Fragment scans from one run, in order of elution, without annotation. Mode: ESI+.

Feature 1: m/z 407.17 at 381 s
strong (>30%): 407.167 389.201 389.158
medium (5-30%): 343.154 283.132 81.034 325.179 371.187 375.145 297.149 119.085 157.101 135.080 255.138 347.147 361.164 145.101 109.065

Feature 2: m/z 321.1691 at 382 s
strong (>30%): 321.169 303.159 257.153 261.148 285.148 275.163 243.138 215.107
medium (5-30%): 173.096 229.122 145.101 215.142 187.112 157.101 171.117 107.085 275.128 201.127

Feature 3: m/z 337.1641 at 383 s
strong (>30%): 337.164 319.153 273.148 259.132 301.143 291.159 157.101 245.153 231.138 199.111 277.143 171.116 189.091 203.107 217.122 109.065 213.127 145.101

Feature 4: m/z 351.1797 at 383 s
strong (>30%): 351.180 333.169 287.164 315.158 305.138 319.115 305.174 171.116 333.132 259.131 173.096 199.111 273.148 269.153 145.101 157.101 159.117 203.106

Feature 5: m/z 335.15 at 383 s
strong (>30%): 335.147 317.174 317.138 289.142 271.169 271.132 229.122
medium (5-30%): 243.137 257.117 299.164 215.106 211.112 159.117 201.127 289.179 171.116 157.101 109.065

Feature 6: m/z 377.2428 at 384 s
strong (>30%): 377.243 359.232
medium (5-30%): 327.206 359.148 175.123 331.153 359.186 83.060 93.070
weak (<5%): 317.139 107.085 105.070 313.142 109.076 119.085 345.216 271.132 135.080

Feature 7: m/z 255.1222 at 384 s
strong (>30%): 195.101 181.086 135.080
medium (5-30%): 163.075 209.117 177.091 255.120 121.065 149.096 223.096
weak (<5%): 159.080 107.085 131.085 237.111 205.085 191.106 139.075 123.080

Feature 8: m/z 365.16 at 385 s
strong (>30%): 365.158 347.148 301.143 135.080 329.174 347.185 287.127 241.122 119.085 319.154 199.111 157.101 145.101 107.085 255.138 301.179 273.148 109.065

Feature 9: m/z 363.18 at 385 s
strong (>30%): 363.184 345.169 315.064 144.065 299.163 327.159
medium (5-30%): 112.039 317.175 285.148 157.101 198.022 109.065 107.085 257.153 243.138 215.106 271.133 135.080

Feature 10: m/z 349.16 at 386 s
strong (>30%): 349.165 331.153 285.148 303.159 257.153 243.137
medium (5-30%): 331.190 313.143 171.116 313.179 157.101 225.127 229.122 159.117 145.101 173.096 119.086 187.112

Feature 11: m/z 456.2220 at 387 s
strong (>30%): 421.188 375.182 343.154 403.173 389.159 407.175 361.166 315.159 109.065 357.170 301.143 375.138 439.197 393.197 371.148 107.085 438.263 329.136

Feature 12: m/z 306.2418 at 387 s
strong (>30%): 306.242
medium (5-30%): 163.148 95.085 109.101 107.085 81.070 170.117 102.055 123.117 239.091 264.232 246.221
weak (<5%): 121.101 135.117 93.070 244.141 274.216 181.158

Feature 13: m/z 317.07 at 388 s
strong (>30%): 302.041
medium (5-30%): 230.186 215.162 229.182
weak (<5%): 214.159 299.164

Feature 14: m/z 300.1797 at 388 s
strong (>30%): 283.153 155.106 265.143 223.133
medium (5-30%): 225.112 181.086 113.096 207.101 181.122 205.122 97.065 107.085 113.060 247.132 219.137 123.080 137.096 111.080

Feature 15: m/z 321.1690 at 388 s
strong (>30%): 321.169 303.159 257.153 285.148 243.137 275.164 261.146 215.106 107.085 159.117 215.142 201.127 173.096
medium (5-30%): 157.101 173.132 145.101 303.122 161.096

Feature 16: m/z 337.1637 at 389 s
strong (>30%): 337.165 319.153 273.148 301.142
medium (5-30%): 259.133 291.159 245.153 231.138 213.127 173.096 255.138 217.086 171.117 277.143 161.096 227.142 145.101 175.112

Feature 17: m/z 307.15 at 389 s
strong (>30%): 307.152 109.101 289.143 243.138 289.179 95.085 201.127 81.070 107.085 261.148 145.101 173.096 229.122 151.075 164.151 271.168 171.117 189.127

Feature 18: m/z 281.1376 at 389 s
strong (>30%): 263.127 281.138 203.106 235.132 221.116 217.122 175.112 161.096 189.091 249.111 133.101 119.085 236.083 135.080 245.116 147.117 189.127 207.101

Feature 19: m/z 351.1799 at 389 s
strong (>30%): 351.180 333.169 315.159 287.164 157.101 305.174 171.117 245.116 119.085 231.101 173.096 203.105 287.128 273.148 213.127 159.117 145.101 227.143

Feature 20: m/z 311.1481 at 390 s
strong (>30%): 265.143 233.117 205.122
medium (5-30%): 311.146 187.111 215.107 191.106 83.049 173.096 247.133 97.065 261.112 251.128 293.138 137.060 159.117 125.060 145.101

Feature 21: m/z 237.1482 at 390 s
strong (>30%): 237.148
medium (5-30%): 159.117 181.086 219.137 177.091 177.127 163.075 135.080 191.106 163.039 107.085 131.085 121.065 119.085 109.065 111.080 149.096 133.101

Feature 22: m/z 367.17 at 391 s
strong (>30%): 367.174 303.159 349.165 289.143 229.122 271.133 243.137 285.148 331.153 119.085 187.111 173.096 257.153 145.101 175.111 317.138 321.169 350.166

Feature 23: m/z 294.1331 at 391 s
strong (>30%): 122.060 192.102
medium (5-30%): 294.133 164.070 248.128 136.076 94.065 266.138 230.117 232.133 277.143 206.117 124.076 210.112 190.086
weak (<5%): 259.132 262.144 234.112

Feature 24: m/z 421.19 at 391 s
strong (>30%): 421.187
medium (5-30%): 403.174 357.170 109.065 343.154 95.049 145.102 339.158 107.085 121.101 161.096 147.080 157.101 121.064 105.070 385.162 199.111 135.080

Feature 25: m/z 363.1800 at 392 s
strong (>30%): 363.180 345.170 299.163 327.159 317.174 81.070 285.148
medium (5-30%): 135.080 257.154 271.169 157.101 145.101 225.128 119.085 243.137 239.144 229.121 317.138

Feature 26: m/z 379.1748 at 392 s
strong (>30%): 379.174 361.164 343.153 315.158 255.137 301.143
medium (5-30%): 333.169 297.148 109.065 273.149 107.085 135.081 199.112 269.152 157.101 173.096 347.150 105.070

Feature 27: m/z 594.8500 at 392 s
strong (>30%): 127.039 145.049
medium (5-30%): 100.052 79.021 330.922 408.936 210.055 87.008 341.045
weak (<5%): 178.066 265.074 185.044 78.013 223.063 92.029 221.021 263.031 115.039

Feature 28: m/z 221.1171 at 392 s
strong (>30%): 161.096 165.054 203.106 85.028 221.117
medium (5-30%): 137.096 163.075 83.049 175.111 133.101 161.060 105.070 119.085 147.117 137.060 179.106
weak (<5%): 147.080 189.054

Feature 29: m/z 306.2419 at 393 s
strong (>30%): 306.242
medium (5-30%): 163.148 109.101 95.085 170.117 102.055 81.070 107.085 123.117 264.232 121.101 246.221 135.117
weak (<5%): 93.070 181.158 149.132 262.252 83.086

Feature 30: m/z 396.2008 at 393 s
strong (>30%): 361.164 379.175 315.158 333.169 343.154 301.143
medium (5-30%): 319.154 347.149 297.148 269.153 396.206 255.137 329.138 287.163 361.126 273.148 343.191 283.132

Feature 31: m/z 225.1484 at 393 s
strong (>30%): 121.101 207.138
medium (5-30%): 225.148 161.132 179.143 149.096 107.085
weak (<5%): 165.091 105.070 85.028 119.085 123.117 123.080 167.107 95.085 151.075 109.101 193.086

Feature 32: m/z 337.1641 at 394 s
strong (>30%): 337.163 319.154 273.148 259.132 231.137 301.142 291.159 171.117 217.122 173.096 157.101 133.101 245.153 107.085 159.117 109.065 203.106 119.085

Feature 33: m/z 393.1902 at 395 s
strong (>30%): 393.189 375.180 357.169 329.174 315.159 269.153 107.085 311.164 227.107 171.117 375.136 119.085
medium (5-30%): 145.101 123.080 213.127 163.075 135.080 157.101

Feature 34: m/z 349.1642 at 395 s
strong (>30%): 349.163 331.153 285.148 303.159 243.137 271.133
medium (5-30%): 331.190 313.143 257.153 225.128 313.179 289.144 157.101 229.122 107.085 215.106 187.112 145.101

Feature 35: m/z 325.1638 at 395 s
strong (>30%): 247.133 233.117 307.154 325.163 127.075 187.111 261.148 229.122 289.143 205.122 275.127 215.106 219.137 109.065 201.127 121.065 293.138 145.101

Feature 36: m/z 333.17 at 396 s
strong (>30%): 333.169 315.159 301.116 287.164
medium (5-30%): 269.153 255.138 297.147 273.148 157.101 173.096 199.112 105.070 227.143 315.121 145.101 147.080 241.158 241.121

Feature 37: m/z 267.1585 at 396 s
strong (>30%): 111.044 209.117 109.101 173.096 189.127 207.137 191.106 249.148 93.070 165.054 145.101 207.101 121.101
medium (5-30%): 221.117 119.085 147.080 163.111 161.096

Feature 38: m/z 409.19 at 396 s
strong (>30%): 409.184 313.143 391.171 119.085 327.159 345.170 109.065 285.148 157.101 373.163 93.070 215.107 225.127 267.138 107.085 331.154 271.133 175.111

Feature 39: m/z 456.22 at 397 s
strong (>30%): 421.188 403.170 361.164 389.159 375.182 357.169 407.174 343.153 93.070 301.143 107.085 95.049 329.171 375.142 447.346 385.160 315.159 135.080

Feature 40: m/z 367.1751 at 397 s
strong (>30%): 367.174 349.164 289.143 303.158 331.152 243.138 271.132 321.169 119.085 285.148 203.106 109.065 257.154 261.149 215.107 145.101 201.127 135.080

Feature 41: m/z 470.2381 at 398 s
strong (>30%): 438.159 435.162 389.200 417.196 81.033 435.214 357.169 375.140 133.101 93.070 399.179 119.085 105.070 403.129 421.139 389.152 95.049 421.189

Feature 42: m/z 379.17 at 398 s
strong (>30%): 379.174 361.164 315.159 333.169 301.143 343.153
medium (5-30%): 255.138 273.148 269.153 157.101 241.122 105.070 297.148 145.101 319.154 161.096 245.116 135.080

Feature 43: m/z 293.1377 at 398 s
strong (>30%): 293.137 275.128 187.111 247.132 215.106 233.115 173.096 159.117
medium (5-30%): 275.164 229.122 145.101 107.085 191.106 159.080 201.091 161.096 139.039 205.122

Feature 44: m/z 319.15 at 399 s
strong (>30%): 319.153 301.143 273.149
medium (5-30%): 301.179 157.101 255.137 171.117 199.111 185.132 259.131 213.126 241.122 227.142 93.070 105.070 217.122 159.117 283.132

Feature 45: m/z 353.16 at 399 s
strong (>30%): 353.157 335.148 275.128 173.096 215.106 307.153 229.122 335.185 187.111 289.143 135.080 107.085 233.116
medium (5-30%): 317.174 121.065 119.086 201.091 159.117

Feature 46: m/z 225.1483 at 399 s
strong (>30%): 85.028 121.101 225.148 109.101 107.085 167.106 125.096 165.091 123.117 207.138 149.096 139.112
medium (5-30%): 123.080 119.085 183.138 193.085 105.070 151.075

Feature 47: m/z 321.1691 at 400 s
strong (>30%): 321.169 303.159 257.153 275.164 243.137 261.148
medium (5-30%): 173.096 187.111 285.148 107.085 157.101 159.117 215.107 201.127 215.143 109.065 173.132 161.096

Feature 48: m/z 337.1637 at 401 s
strong (>30%): 337.163 319.153 273.148 301.143 259.132 291.158 217.122 171.117 213.127 157.101 231.138 245.153 199.112 185.132 255.138 189.091 119.085
medium (5-30%): 241.122

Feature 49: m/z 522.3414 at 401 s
strong (>30%): 522.343 110.096 504.331
medium (5-30%): 486.320 448.343
weak (<5%): 93.070 81.070 109.065 430.332 119.086 107.086 95.085 145.101 91.054 161.097 133.101 105.070 487.228

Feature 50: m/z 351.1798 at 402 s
strong (>30%): 351.179 333.169 287.164 315.158 273.148 171.116 107.085 159.117 305.174 213.127 199.111 161.096 157.101 105.070 245.116 187.111 133.101 145.101

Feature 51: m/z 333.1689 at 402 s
strong (>30%): 333.169 315.158 287.164 269.153
medium (5-30%): 297.148 255.138 157.101 145.101 259.131 213.127 171.117 107.085 241.159 199.112 119.085 241.121 315.122 227.107

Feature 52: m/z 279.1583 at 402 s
strong (>30%): 279.158 261.148
medium (5-30%): 219.137 219.101 159.080 145.101 173.096 159.117 201.127 233.153 201.091 237.148 187.112 261.112 173.132 191.106 135.080 149.096

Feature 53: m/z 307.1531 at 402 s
strong (>30%): 307.153 151.075 289.179 289.144 109.065 261.148 271.169 187.111 109.101 173.096 145.101 189.127 201.127 243.137
medium (5-30%): 229.121 247.132 159.117 231.138

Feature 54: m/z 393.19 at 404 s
strong (>30%): 131.085 79.054 91.054 93.070 119.085 105.070 375.181 107.085 81.070 329.175 357.169 145.101 109.065 161.096 315.159 133.101
medium (5-30%): 83.049 121.101

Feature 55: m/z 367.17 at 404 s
strong (>30%): 303.159 367.174 349.164 243.138 107.085 271.132 229.122 331.153 187.111 133.101 289.143 215.106 109.065 247.132 285.148 261.148 95.049 173.096

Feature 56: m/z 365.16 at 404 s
strong (>30%): 365.157 347.185 329.174 133.101 105.070 347.148 301.143 119.085 107.085 171.116 135.080 145.101 319.153 173.096 301.179 157.101 227.107 159.117

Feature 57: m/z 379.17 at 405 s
strong (>30%): 379.173 361.164 315.159 255.138 319.153 333.169 273.148 343.153 301.143 157.101 297.148
medium (5-30%): 283.132 171.117 173.096 269.154 107.085 241.122 133.101

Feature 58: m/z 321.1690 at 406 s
strong (>30%): 321.169 303.159 257.153 285.148 275.164 243.137 261.148 123.080 145.101
medium (5-30%): 201.127 159.117 119.085 105.070 173.096 215.143 107.085 187.112 109.065

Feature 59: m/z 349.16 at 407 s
strong (>30%): 349.163 331.190 331.153 285.148 303.159 313.142 81.070 313.179
medium (5-30%): 177.091 243.137 257.153 229.121 157.101 171.116 289.143 93.070 225.127 285.184

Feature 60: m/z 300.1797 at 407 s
strong (>30%): 283.153 265.143 223.133
medium (5-30%): 181.086 225.112 205.122 113.060 181.122 247.133 107.085 177.127 123.080 219.138 237.148 207.101 111.080 163.111 125.096

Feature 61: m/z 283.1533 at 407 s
strong (>30%): 223.132 205.122 181.086 265.143 107.085 163.112 163.075 247.133 191.070 219.138 177.091 119.085 283.153 145.101 177.127 113.060 149.096 191.106

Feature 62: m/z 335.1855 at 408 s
strong (>30%): 335.185 317.174 286.198 317.137 271.169
medium (5-30%): 299.163 215.106 289.179 159.117 187.112 243.137 271.133 157.101 257.117 289.143 229.122 171.116 119.085

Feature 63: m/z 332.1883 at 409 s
strong (>30%): 248.131 169.104 202.126 184.115
medium (5-30%): 167.089 198.149 296.167 186.131 332.187 127.057 270.188 102.091 283.117 93.070 107.085 237.111 141.073 114.037

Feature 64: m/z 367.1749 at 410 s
strong (>30%): 367.173 349.164 331.153 271.132 303.159 289.143 243.138 229.122 145.101 285.148 331.191 187.112 157.101 173.096 107.086 317.138 161.096 135.080

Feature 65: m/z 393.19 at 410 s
strong (>30%): 131.085 91.054 93.070 375.180 79.054 329.174 119.085 315.158 145.101 107.085 357.169 269.154 81.070 105.070 109.065 157.101 171.117 241.123

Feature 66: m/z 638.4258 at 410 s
strong (>30%): 140.107 638.427
medium (5-30%): 606.400 122.096
weak (<5%): 620.415 588.389

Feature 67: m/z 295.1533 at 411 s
strong (>30%): 295.153 277.143 231.138 121.101 259.133 217.122 175.111 189.127 191.106 249.148 173.096 111.044 119.085 213.127 235.132 263.127 145.101 133.101

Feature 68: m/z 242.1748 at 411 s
strong (>30%): 181.122 111.044
medium (5-30%): 163.112 135.117 145.101 125.060 107.085 242.171 224.164 109.065 95.085 206.154 153.127 135.080 140.118
weak (<5%): 210.148 154.134 155.107

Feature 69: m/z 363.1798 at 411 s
strong (>30%): 363.179 345.169 327.159 317.175 299.164 285.148
medium (5-30%): 257.153 119.085 271.167 107.085 135.080 93.070 81.070 105.070 281.153 243.138 239.143 225.127

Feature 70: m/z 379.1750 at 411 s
strong (>30%): 379.173 361.163 315.159 333.170 255.138 343.153 301.143
medium (5-30%): 269.153 107.085 297.148 199.112 171.117 213.127 287.164 241.122 123.080 95.049 109.065

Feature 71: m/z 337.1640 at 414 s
strong (>30%): 259.132 319.153 337.163 273.148 301.143 107.085 231.138 213.127 291.158 320.156
medium (5-30%): 245.153 171.117 157.101 159.117 302.145 119.086 217.122 109.101

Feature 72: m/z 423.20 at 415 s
strong (>30%): 405.194 359.186 109.065 119.086 173.096 107.086 327.159 95.049 81.070 145.101 171.116 93.070 387.177 123.080 243.137 147.080 105.070 83.049

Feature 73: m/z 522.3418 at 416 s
strong (>30%): 522.342 110.096
medium (5-30%): 504.332 434.326 416.316
weak (<5%): 486.321 93.070 81.070 95.085 105.070 91.054 109.065 81.034 79.054 133.101 150.128 151.076 107.085

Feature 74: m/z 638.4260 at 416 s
strong (>30%): 140.107 638.431
medium (5-30%): 606.401 122.097
weak (<5%): 150.091 546.377 213.091 120.081 95.049
